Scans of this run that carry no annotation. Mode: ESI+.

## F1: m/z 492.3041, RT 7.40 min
154.9984:184 181.0803:69 183.0704:79 184.0572:323 193.0708:78 233.9344:81 305.2195:65 320.3038:999 321.3065:212 338.3133:432 339.3153:104 378.1582:74 379.2180:68 411.8479:77 418.2746:119 451.3941:78 474.2921:121 492.3041:232

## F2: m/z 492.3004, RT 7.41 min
150.0125:79 154.9964:108 162.9960:88 174.0526:87 184.0566:339 214.2634:83 249.0635:79 254.9418:89 320.3034:999 321.3032:169 338.3131:189 355.1824:79 397.3168:85 418.2685:133 433.3237:83 450.1588:92 474.2931:105 478.2880:152

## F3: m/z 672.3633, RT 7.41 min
124.9903:68 146.9701:108 147.9963:40 183.1607:41 184.0562:999 185.0627:67 270.1091:41 283.0899:45 369.1955:46 370.1663:41 371.1781:41 484.3669:55 487.3331:41 489.3118:364 490.3101:186 491.3188:48 613.2934:175 672.3618:206

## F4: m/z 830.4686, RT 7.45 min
109.0899:68 146.9658:68 184.0548:906 341.2687:43 467.2268:55 478.2735:49 515.1857:43 647.4237:999 647.5088:61 648.4282:337 649.4266:99 771.4037:812 771.5432:53 772.4093:356 773.4120:107 811.4353:52 828.4590:51 830.4713:876

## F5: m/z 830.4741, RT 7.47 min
104.0963:33 124.9871:48 125.0848:33 146.9693:95 184.0555:718 185.0608:43 339.2560:27 647.4254:999 648.4276:462 648.5062:30 648.5223:26 649.4282:128 771.4053:803 771.5397:44 772.4079:345 773.4142:110 814.4771:40 830.4734:706

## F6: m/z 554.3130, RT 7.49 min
95.0804:22 98.9776:76 106.0419:49 123.1071:26 155.0000:164 173.0107:91 184.0627:34 260.0345:20 295.2816:45 313.2895:27 337.1815:24 369.3148:999 370.3164:208 371.3226:45 382.3094:147 383.3155:22 387.1815:22 449.2742:49

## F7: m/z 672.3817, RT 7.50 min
109.0942:51 124.9904:37 146.9740:267 184.0620:999 185.0631:47 186.0647:47 341.2874:31 376.2929:47 441.2120:33 467.3464:57 489.3264:845 489.4202:59 490.3304:288 491.3361:69 613.3121:331 614.3148:206 615.3197:60 672.3790:242

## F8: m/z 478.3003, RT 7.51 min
98.9821:156 124.9902:164 136.9265:112 151.1381:110 155.0033:146 163.0067:129 184.0624:339 269.1054:133 297.0039:129 308.3118:999 309.3186:242 326.3204:406 337.2500:135 338.1976:112 339.2629:113 341.2840:345 462.3086:179 478.2933:230

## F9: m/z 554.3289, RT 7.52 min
95.0834:28 98.9812:63 106.0466:26 151.1433:22 155.0050:173 173.0158:142 184.0678:37 242.0313:23 295.2901:51 369.3250:999 370.3282:239 371.3326:35 382.3200:142 383.3250:33 449.2894:84

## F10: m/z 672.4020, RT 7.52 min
107.0883:22 109.0970:45 121.1011:25 146.9772:156 155.0997:51 184.0674:999 185.0733:53 186.0729:34 357.0985:46 361.2663:23 467.3563:84 489.3401:578 490.3452:239 491.3434:44 613.3291:378 614.3289:117 615.3275:30 672.4009:281

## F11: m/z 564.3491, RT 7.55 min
95.0808:102 99.0393:146 129.0487:199 133.0607:406 140.0618:139 155.0042:249 173.0754:999 174.0832:135 184.0672:307 235.0271:105 250.0200:95 253.0406:129 266.1603:107 294.3062:270 295.3057:125 392.2802:172 411.1595:95 478.3182:151

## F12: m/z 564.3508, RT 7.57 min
99.0395:245 124.0709:100 124.9976:96 129.0536:94 133.0602:174 135.0757:77 155.0057:186 173.0773:999 174.0802:185 184.0677:130 294.3069:232 295.3118:96 307.2910:112 392.2828:163 393.2781:79 409.2423:77 423.3434:89 425.3454:83

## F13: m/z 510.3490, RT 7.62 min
98.9819:32 112.9997:21 155.0079:66 165.1558:26 173.0197:39 184.0700:90 198.0484:36 216.0593:45 240.8256:21 277.2782:22 337.1944:25 338.3359:242 339.3383:75 369.3301:999 370.3334:309 371.3365:72 372.3401:22 449.2949:52

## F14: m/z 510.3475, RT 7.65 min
98.9827:46 124.0131:24 155.0085:53 173.0154:45 184.0693:29 198.0497:28 216.0586:34 313.3061:20 338.3349:208 339.3361:64 341.3010:27 369.3297:999 370.3331:338 371.3350:46

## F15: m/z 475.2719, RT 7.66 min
97.0654:39 109.0985:33 123.1257:34 133.0608:33 134.9787:193 147.0797:34 176.9889:37 184.0689:143 195.0966:39 209.0173:142 267.2590:39 341.2983:222 342.3036:84 381.2867:82 387.3189:35 395.2006:50 420.9890:39 475.2708:999

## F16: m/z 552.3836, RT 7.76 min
104.1024:142 124.9948:49 159.0558:25 161.0979:22 184.0661:999 185.0685:102 229.9251:29 258.0992:26 266.1587:22 361.3358:21 369.3215:88 370.3262:32 534.3721:66 549.2787:24 550.3993:24 552.3810:183

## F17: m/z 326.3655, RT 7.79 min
111.0712:7 143.0286:7 149.0892:8 152.1041:6 158.0920:7 173.1579:7 184.2009:12 186.2139:251 187.2182:38 187.7744:8 198.8447:7 210.9574:7 223.1160:6 259.1136:6 278.0767:7 294.9072:7 299.1276:6 326.3655:999

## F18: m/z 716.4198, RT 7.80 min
113.0554:57 124.9965:56 184.0662:999 252.8170:58 263.2350:58 279.1457:100 313.1882:60 337.2603:65 339.2776:73 464.3355:58 496.1472:60 533.3588:348 534.3619:86 577.4938:127 657.3525:201 658.3527:76 659.3564:78 716.4196:150

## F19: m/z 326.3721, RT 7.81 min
151.1060:7 184.2016:47 185.2018:7 186.2182:284 187.1983:6 187.2203:33 188.2226:11 326.3721:999

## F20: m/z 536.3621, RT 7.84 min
97.0984:42 98.0589:49 98.9824:60 109.0996:48 123.1137:41 135.1153:30 155.0059:122 184.0705:93 216.0608:53 321.3122:80 364.3517:259 365.3564:46 366.3566:37 377.3380:40 395.3448:999 396.3480:240 397.3507:95 536.3594:68

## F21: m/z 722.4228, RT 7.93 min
121.0589:36 146.9810:87 175.1110:40 184.0696:639 185.0732:44 319.1818:51 339.2810:35 401.6874:35 415.2069:49 533.4108:56 539.3611:999 540.3638:324 541.3668:114 542.4366:35 663.3496:539 664.3565:196 665.3599:98 722.4243:188

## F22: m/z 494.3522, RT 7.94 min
98.0962:20 98.9835:20 155.0081:83 184.0709:54 322.3402:999 322.3904:21 323.3446:244 324.3460:47 340.3512:333 341.3537:83 420.3150:67 476.3409:80 477.3507:27 491.2911:26 494.3508:182

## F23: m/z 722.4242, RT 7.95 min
146.9770:134 184.0701:672 215.1000:39 358.3111:37 391.1773:46 407.1144:37 441.2328:56 517.3887:53 534.4139:65 539.3610:999 540.3653:373 541.3704:93 578.5182:60 663.3504:618 664.3539:257 665.3652:85 720.4782:60 722.4252:170

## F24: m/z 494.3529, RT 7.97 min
98.9821:51 125.0014:20 155.0079:79 184.0677:41 322.3417:999 323.3441:342 324.3480:34 340.3514:297 341.3531:64 420.3175:94 421.3172:29 476.3407:73 477.3420:35 491.2875:20 494.3524:126

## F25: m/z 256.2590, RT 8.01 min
65.0187:95 98.9588:86 100.9498:81 102.0888:150 113.0705:155 116.1046:102 116.9708:211 118.9594:192 122.0079:74 127.9653:118 129.0672:79 130.1333:74 143.1267:71 157.9676:90 158.9793:195 159.9705:75 165.0661:89 256.2591:999

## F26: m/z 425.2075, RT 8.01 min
121.0590:95 124.9986:194 128.9972:89 153.1214:86 176.9803:109 184.0698:462 186.9442:112 192.0518:92 207.2065:117 231.0764:115 281.1291:122 309.1184:93 341.2968:88 343.1820:134 365.1895:393 366.1867:120 377.2325:96 425.2070:999

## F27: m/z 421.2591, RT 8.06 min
56.9867:85 98.9825:229 111.1150:88 124.9986:104 142.9902:84 155.0059:999 155.0282:122 156.0032:102 163.0113:312 184.0663:604 203.0109:101 229.0668:109 313.1935:94 321.1983:108 334.1560:175 339.2147:106 343.1957:132 419.2974:104

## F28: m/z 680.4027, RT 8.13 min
95.0840:51 109.0993:205 155.1043:179 173.1132:46 184.0703:884 185.0709:68 229.1393:54 242.1333:121 267.2652:77 341.2982:109 342.3033:48 353.2597:469 354.2626:46 495.3959:999 495.4871:47 496.4004:299 497.4033:142 678.4584:72

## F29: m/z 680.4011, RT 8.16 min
109.1008:141 136.0561:34 155.1044:152 156.1067:41 184.0698:999 185.0759:113 229.1392:113 242.1364:70 267.2656:51 323.2116:29 341.2942:50 354.2949:50 364.1562:35 495.3953:516 496.4005:204 504.3318:33 506.3580:39 678.4520:74

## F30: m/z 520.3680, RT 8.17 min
113.0599:142 139.0330:128 155.0077:159 168.0806:139 184.0723:432 249.0723:129 314.9493:129 339.2967:131 348.3566:999 349.3604:423 366.3629:390 381.7634:129 383.3444:193 419.2330:149 501.3831:201 502.3520:159 503.3549:133 520.3665:193

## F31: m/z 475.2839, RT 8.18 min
147.1111:47 175.0092:40 184.0694:21 251.0398:977 252.0428:131 253.0438:21 269.0522:30 307.1008:999 308.1044:275 309.1072:31 325.1033:25 363.1611:849 364.1669:235 365.1636:44 419.2196:144 420.2257:33 473.3230:21

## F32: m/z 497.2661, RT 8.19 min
121.9976:86 130.9218:119 153.0876:83 163.0122:77 177.1078:74 184.0679:358 200.9937:73 322.3313:101 335.1732:76 392.3009:74 394.1535:74 395.2553:72 433.3994:76 439.1996:78 441.2034:178 442.2094:101 495.3019:72 497.2629:999

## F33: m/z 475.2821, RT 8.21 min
146.9765:24 147.1112:62 154.1466:23 184.0645:75 251.0386:999 251.1778:24 252.0437:146 268.8586:22 307.0987:815 308.1015:199 309.1011:38 363.1606:662 364.1635:171 365.1651:27 419.2201:90 420.2227:41 459.2682:22 472.2813:29

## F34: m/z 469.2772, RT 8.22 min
81.0067:56 104.1041:56 107.0882:61 112.9936:83 179.1023:66 180.9692:53 184.0686:64 185.0781:58 240.0900:53 241.1549:53 277.0320:59 295.3133:54 296.1393:67 343.2135:670 344.2185:124 355.1977:58 448.3478:57 469.2781:999

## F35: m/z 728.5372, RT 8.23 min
123.1121:83 155.0017:74 184.0667:999 185.0691:67 294.3059:65 307.2899:140 317.1566:56 337.2639:691 338.2645:249 339.2772:263 340.2806:125 363.1575:69 365.2927:72 390.2649:87 392.2794:103 549.3598:73 587.5259:78 588.5204:57

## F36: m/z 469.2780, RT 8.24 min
81.9090:95 109.0969:89 121.0595:94 129.0699:89 152.0487:99 157.9956:99 163.1057:140 166.0202:90 181.0200:105 184.0688:255 185.0051:106 192.0077:90 198.9917:90 205.1912:97 225.0456:94 338.9861:97 343.2142:437 469.2779:999

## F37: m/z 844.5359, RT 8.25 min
146.9739:26 184.0672:999 185.0693:72 310.3033:20 341.2975:28 519.2370:22 661.4801:249 662.4812:114 663.4861:24 785.4689:215 786.4691:133 808.4716:21 828.4958:25 842.5076:20 844.5425:188

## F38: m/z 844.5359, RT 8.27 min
104.1063:24 146.9736:28 166.0529:20 184.0669:999 185.0695:31 186.0725:22 339.2819:25 341.2960:42 496.3162:24 661.4791:368 662.4814:172 663.4793:25 669.4451:31 785.4659:286 786.4680:147 787.4761:50 826.4884:22 844.5339:232

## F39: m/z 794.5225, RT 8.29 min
184.0655:999 185.0707:120 267.2507:93 269.1641:114 277.2058:223 295.2168:106 341.2893:200 495.3863:100 535.4136:975 536.4151:255 599.4827:112 617.4879:432 618.4946:205 635.4994:321 636.5020:156 655.5443:136 658.4221:97 776.5237:119

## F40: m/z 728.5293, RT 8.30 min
95.0820:47 107.0833:42 153.0616:36 184.0656:999 185.0714:48 294.3015:76 307.2895:80 308.2887:43 337.2609:618 338.2653:183 339.2738:187 340.2731:38 392.2741:160 393.2767:57 543.3782:45 587.5174:37 588.5219:38 726.4382:47

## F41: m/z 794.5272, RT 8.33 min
149.1288:81 184.0663:999 185.0679:124 267.2589:101 277.2072:126 352.2406:105 495.3865:328 496.3869:106 535.4166:425 536.4186:142 617.4938:387 618.4966:143 619.5006:84 635.5030:232 636.5060:157 655.5496:155 658.4208:124 759.5023:116

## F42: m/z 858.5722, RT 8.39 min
104.1064:23 124.9967:28 146.9783:31 184.0705:999 185.0746:84 675.5090:115 676.5126:81 677.5216:29 760.5879:23 796.4879:23 799.4984:127 800.5043:105 801.5037:30 855.5403:20 856.5428:30 858.5703:149

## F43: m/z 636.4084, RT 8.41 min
95.0830:169 109.0966:298 121.0253:149 146.0896:153 147.0401:169 171.0246:161 184.0695:627 185.0754:171 198.1445:378 267.2586:179 341.2955:173 342.3012:165 351.2480:167 369.1770:273 404.1108:153 495.3925:999 496.3979:619 623.3062:169

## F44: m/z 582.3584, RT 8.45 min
98.9821:71 155.0046:301 173.0154:170 239.0388:36 323.3181:51 337.0164:46 364.3488:39 393.0723:58 397.3550:999 398.3580:327 399.3650:103 410.3494:150 411.3549:62 469.1051:51 477.3194:60 525.1653:137 526.1625:73 558.0010:38

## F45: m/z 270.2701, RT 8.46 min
108.0509:105 114.0877:97 121.0934:97 123.1107:106 128.0983:101 130.1174:160 156.9927:100 158.9772:181 162.9863:116 166.9808:174 177.9707:113 188.1163:113 189.1073:136 189.9884:98 231.0034:105 231.8591:109 266.2572:98 270.2710:999

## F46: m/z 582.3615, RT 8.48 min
98.9819:97 106.0465:41 109.0970:38 111.1161:32 123.1139:27 155.0055:225 173.0162:168 184.0670:28 186.0100:31 260.0464:27 323.3232:32 397.3575:999 398.3613:328 399.3629:66 410.3515:128 411.3618:41 477.3230:58 478.3215:29

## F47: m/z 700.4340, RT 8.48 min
109.0976:65 146.9759:199 184.0676:652 206.1652:69 266.2752:101 339.2826:289 343.2232:58 364.2477:61 365.1985:72 495.3943:85 496.3918:56 517.3718:999 518.3752:205 519.3790:76 563.5245:98 641.3613:478 642.3654:268 700.4282:212

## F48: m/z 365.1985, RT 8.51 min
114.0862:57 116.9726:63 142.9732:63 148.9623:59 149.0164:60 156.0709:58 159.1227:74 165.9673:66 181.0129:60 184.0662:115 191.0046:62 199.0039:72 219.1812:59 221.0539:61 262.0911:59 275.2695:70 301.9843:67 365.1979:999

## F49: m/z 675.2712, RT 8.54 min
76.9645:34 124.9989:43 132.0813:48 151.0647:37 164.0792:40 176.1510:32 184.0694:814 185.0757:39 289.0948:39 294.1049:35 339.2839:37 367.1830:41 409.1671:115 471.1183:76 489.3488:47 655.2976:33 673.3180:41 675.2706:999

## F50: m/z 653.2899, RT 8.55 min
149.1311:205 181.0232:369 184.0689:999 227.0401:326 283.1055:200 311.0956:221 313.1122:331 337.3002:139 341.2977:252 367.1585:280 369.1758:723 370.1701:200 507.3581:179 541.1588:169 596.2184:221 597.2316:913 598.2314:306 653.2881:438

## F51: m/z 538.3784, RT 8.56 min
95.0824:62 125.1304:40 141.1668:34 155.0083:34 173.0211:36 177.1264:35 198.0489:46 216.0604:60 319.1891:39 323.3256:30 366.3669:147 367.3701:43 397.3614:999 397.4507:31 398.3633:255 398.4144:31 399.3667:90 506.3717:36

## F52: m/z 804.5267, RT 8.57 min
109.0998:31 124.9983:30 146.9794:117 184.0706:999 185.0748:91 313.2661:26 603.5270:58 625.5070:118 749.4976:87 804.5269:83

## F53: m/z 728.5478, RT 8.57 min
146.9776:87 184.0700:682 307.2938:109 310.3004:82 337.1963:75 337.2675:999 338.2708:221 339.2841:259 392.2875:132 543.3944:197 544.3961:83 545.4100:222 587.5256:113 588.5320:88 667.3876:122 668.3847:149 671.3812:68 726.4526:92

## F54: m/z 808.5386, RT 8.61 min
146.9737:988 147.9763:39 184.0627:999 185.0665:58 465.2094:56 603.5009:290 604.5023:106 605.5085:32 625.4818:649 626.4857:269 627.4238:61 627.4911:49 749.4681:552 750.4715:270 751.4116:40 751.4731:69 806.5115:51 808.5385:795

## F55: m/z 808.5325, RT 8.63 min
146.9723:999 147.9755:24 184.0616:749 185.0646:23 465.2088:32 603.4961:259 604.5009:93 605.5038:23 625.4764:575 626.4796:234 627.4236:33 627.4844:67 749.4614:382 750.4650:208 751.4039:27 751.4646:63 806.5037:23 808.5323:618

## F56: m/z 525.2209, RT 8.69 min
97.0248:37 104.1040:53 133.0611:44 137.0527:37 151.0453:37 155.0031:37 157.0848:41 184.0675:161 199.0196:52 328.1423:39 339.2749:53 341.2934:55 361.1416:49 384.3171:37 391.1544:65 392.1628:52 485.2595:45 525.2199:999

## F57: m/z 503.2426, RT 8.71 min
119.0821:142 133.0612:128 156.0884:74 171.1127:209 172.1151:55 175.0106:252 176.0119:55 187.1052:48 227.0398:480 239.0405:55 257.0498:199 283.1006:256 284.1037:56 313.1111:999 314.1130:129 369.1745:49 447.1823:191 448.1836:57

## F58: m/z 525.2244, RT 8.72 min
95.0812:17 105.0661:22 123.0806:17 133.0635:18 135.0827:18 184.0677:51 227.0949:17 309.1106:17 320.1246:17 337.1883:19 339.2791:20 361.1432:23 382.8712:18 387.2689:19 391.1524:139 392.1558:53 506.3441:19 525.2231:999

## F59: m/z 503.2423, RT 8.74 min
119.0822:86 120.0861:86 129.0664:93 133.0608:154 136.0824:71 156.0903:94 171.1114:367 175.0116:416 227.0404:658 228.0409:107 231.0700:96 257.0505:267 283.1013:333 313.1110:999 314.1144:217 315.1167:73 447.1795:327 448.1849:90

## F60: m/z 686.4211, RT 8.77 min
119.0811:99 121.0611:216 122.0648:125 145.0971:187 159.1130:103 163.1071:334 184.0677:356 187.1078:307 188.1098:108 205.1167:100 267.2592:107 279.1546:221 341.2943:346 342.3000:130 503.3538:102 545.4028:999 546.4055:343 547.4148:270

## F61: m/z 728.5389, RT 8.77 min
121.0996:87 184.0686:818 264.2598:83 295.3110:85 306.2662:102 307.2905:85 308.2937:84 313.2651:95 337.2642:999 338.2662:476 339.2784:412 340.2828:269 365.2925:104 390.2631:105 392.2841:306 393.2877:95 587.5200:154 589.5339:118

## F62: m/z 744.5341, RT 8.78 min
95.0827:48 109.0989:67 111.1142:52 138.0487:64 184.0675:999 199.0849:46 247.2358:46 268.2578:61 306.2687:74 341.2921:46 409.2143:42 510.3675:50 514.5974:44 601.4936:50 603.4504:46 603.5166:636 604.5223:355 605.5262:88

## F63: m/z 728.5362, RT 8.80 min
155.0053:58 175.1471:60 184.0683:999 185.0718:61 263.2288:83 294.3098:71 307.2903:125 308.2882:61 337.2641:925 338.2675:293 339.2772:298 392.2792:235 393.2900:70 466.3072:68 543.3853:61 547.3845:82 591.5178:70 667.3796:66

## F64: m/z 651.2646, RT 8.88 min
125.0151:105 181.1274:100 184.0681:999 185.0706:178 189.1652:103 215.1267:107 239.0319:135 291.0531:132 293.1986:112 336.2840:250 341.2926:97 372.6823:108 389.0397:130 451.1802:105 530.4220:110 577.1898:215 595.2028:127 633.2640:97

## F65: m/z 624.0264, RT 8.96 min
393.9651:33 413.9718:20 455.9813:22 475.9886:23 477.9824:47 539.9981:136 558.0096:43 622.0228:999 624.0272:26

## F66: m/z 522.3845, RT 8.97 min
111.0424:77 124.9971:75 142.0189:76 151.0140:77 184.0715:276 198.0535:122 350.3752:999 351.3762:242 352.3778:105 368.3854:115 369.3880:115 370.3894:81 448.3458:101 450.3743:120 478.3244:99 479.3306:82 504.3695:79 522.3806:239

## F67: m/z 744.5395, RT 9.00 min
95.0832:86 105.0712:36 121.0992:50 184.0695:999 185.0728:48 267.2569:35 306.2692:72 337.2713:54 339.3448:35 341.2989:52 418.1743:35 467.3553:38 559.4252:37 589.4745:40 603.5225:453 604.5269:210 605.5306:127 607.4691:39

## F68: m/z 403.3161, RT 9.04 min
97.0666:98 109.1040:91 115.9627:167 117.9605:98 123.9625:147 128.9604:91 161.1334:120 163.1202:90 171.1385:169 184.0708:145 186.9646:175 207.2090:95 222.0498:94 246.9814:99 269.9365:91 328.9836:91 365.3182:126 403.3140:999

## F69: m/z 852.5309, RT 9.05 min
124.9987:25 146.9811:70 184.0722:999 185.0751:62 667.4520:669 668.4544:361 669.4620:221 670.4702:64 671.4790:45 791.4439:520 792.4479:217 793.4567:200 794.4633:73 795.4738:38 850.5156:336 850.6017:27 852.5277:161

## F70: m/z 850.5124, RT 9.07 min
146.9809:41 184.0712:999 185.0752:90 186.0755:23 313.1999:22 331.2123:23 665.4322:30 667.4469:535 667.5369:22 668.4508:193 669.4609:173 670.4655:42 791.4376:281 792.4402:128 793.4496:113 794.4562:35 848.5621:22 850.5102:233

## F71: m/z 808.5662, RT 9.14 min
146.9790:438 184.0700:999 185.0724:38 465.2285:26 495.3933:39 603.5240:115 604.5271:56 618.5027:26 625.4271:22 625.5049:223 626.5081:91 627.5073:27 629.4634:159 749.4940:243 750.4971:109 751.5009:29 753.4533:75 808.5674:287

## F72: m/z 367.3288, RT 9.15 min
95.0827:278 105.0676:319 107.0840:245 117.0676:336 119.0840:244 130.0768:228 131.0835:228 133.0974:347 145.0982:999 147.1128:440 159.1133:913 161.1275:311 171.1134:228 185.1273:209 199.1447:228 219.2025:220 255.2059:289 367.3258:609

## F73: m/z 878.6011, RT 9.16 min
184.0694:999 185.0725:105 252.2640:116 264.2635:421 265.2665:101 272.2531:64 282.2754:61 506.4795:120 507.4908:53 518.4814:276 519.4854:100 536.4905:351 537.4946:82 553.2469:88 819.4561:78 821.4801:64 861.5927:56 876.5675:61

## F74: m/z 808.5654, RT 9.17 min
124.9978:22 146.9783:522 147.9805:28 184.0693:999 185.0725:67 465.2267:28 466.2345:20 495.3934:22 603.5215:124 604.5252:55 625.5027:335 626.5034:122 627.5074:44 629.4604:255 749.4926:199 750.4982:114 753.4495:132 808.5648:354

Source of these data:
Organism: Homo sapiens
Mass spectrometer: maXis
Run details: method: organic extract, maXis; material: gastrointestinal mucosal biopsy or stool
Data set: Human dataset
